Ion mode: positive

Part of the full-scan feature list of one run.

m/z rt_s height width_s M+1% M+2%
203.134 171 1.7e2 3 - -
233.143 171 1.4e2 3 - -
219.044 171 1.9e2 9 14 -
474.138 175 7.3e2 3 - -
158.962 179 8.9e1 23 - -
298.085 182 9.8e1 4 - -
501.086 183 3.4e2 3 - -
231.164 185 1.0e2 3 - -
235.136 186 1.1e2 3 - -
229.149 187 1.0e2 8 - -
757.104 187 1.0e2 4 - -
448.161 188 9.5e2 3 25 -
189.066 191 2.4e2 3 - -
205.089 192 6.0e2 3 - -
206.097 192 1.0e2 3 - -
593.150 192 2.2e2 3 - -
483.015 193 8.7e1 3 36 -
307.156 194 2.4e2 4 - -
561.200 196 4.2e2 3 30 -
359.210 198 9.8e1 3 - -
231.163 201 3.1e2 3 - -
611.113 211 9.9e1 2 31 -
347.116 213 1.2e2 3 - -
438.163 214 2.5e2 3 - -
582.108 216 2.2e3 3 31 7
1161.185 216 2.2e2 3 67 -
580.090 216 1.3e2 4 - -
613.087 216 1.0e2 3 - -
436.147 217 1.5e2 12 - -
563.099 217 1.2e2 4 - -
438.160 218 2.6e2 3 - -
177.052 219 1.4e2 4 - -
743.144 223 8.7e1 2 41 -
408.154 226 1.8e2 3 21 -
595.116 227 1.8e2 4 - -
265.145 227 1.3e2 3 - -
1214.096 227 1.1e2 4 117 67
582.109 228 4.4e3 4 35 8
1161.182 228 3.8e2 3 55 -
1741.256 228 3.1e2 2 87 52
563.096 228 2.7e2 4 31 -
580.099 228 2.5e2 7 - -
579.091 228 2.2e2 4 - -
613.094 228 1.9e2 7 - -
293.106 228 1.3e2 2 - -
603.086 228 8.5e1 6 - -
581.096 231 5.1e3 4 - -
408.154 231 2.3e2 3 23 8
406.140 231 1.6e2 12 - -
563.102 231 1.9e2 4 - -
422.127 232 1.2e2 3 - -
566.114 233 2.2e3 3 29 7
547.103 233 2.1e2 3 - -
1145.192 233 1.3e2 3 - -
612.117 235 3.1e3 3 32 -
449.079 235 2.6e2 3 - -
664.021 235 1.6e2 3 - -
209.148 235 1.5e2 4 - -
1274.104 235 8.5e1 3 96 39
643.101 236 1.4e2 5 33 -
665.028 236 1.2e2 4 35 -
515.101 236 2.0e2 3 - -
422.136 238 1.1e2 3 - -
595.121 240 3.0e2 3 33 10
337.037 240 2.4e2 5 16 -
209.150 241 1.2e2 3 - -
652.758 242 1.7e2 4 70 -
1183.107 243 1.3e2 2 51 -
587.096 243 9.5e1 5 - -
566.111 244 4.9e3 4 35 -
547.104 244 4.7e2 4 30 11
1129.196 244 3.7e2 2 - -
1693.279 244 3.3e2 2 - -
566.635 244 1.4e2 3 - -
1131.209 244 8.6e1 2 - -
956.046 244 1.1e2 3 95 -
1294.073 245 9.2e1 3 - -
340.052 245 1.1e3 4 - -
341.064 245 3.0e2 3 - -
729.990 245 2.4e2 3 58 -
677.082 245 1.2e2 2 - -
727.144 245 9.9e1 3 38 -
437.962 245 8.6e1 5 - -
1068.007 246 1.5e2 3 92 42
433.989 246 9.8e1 2 - -
611.114 246 2.4e2 4 23 -
451.079 247 1.8e2 3 - -
449.071 247 2.1e3 2 - -
450.082 247 6.0e2 3 - -
1129.192 249 1.1e2 4 - -
587.094 249 9.0e1 4 - -
565.091 250 6.1e3 2 - -
566.114 250 3.0e3 4 31 6
547.103 250 3.2e2 3 33 -
181.048 252 1.3e2 3 - -
236.167 255 6.5e2 2 - -
237.179 255 9.5e1 4 - -
1242.117 257 1.1e2 3 113 -
596.123 257 3.3e3 3 31 8
433.085 257 3.2e2 3 - -
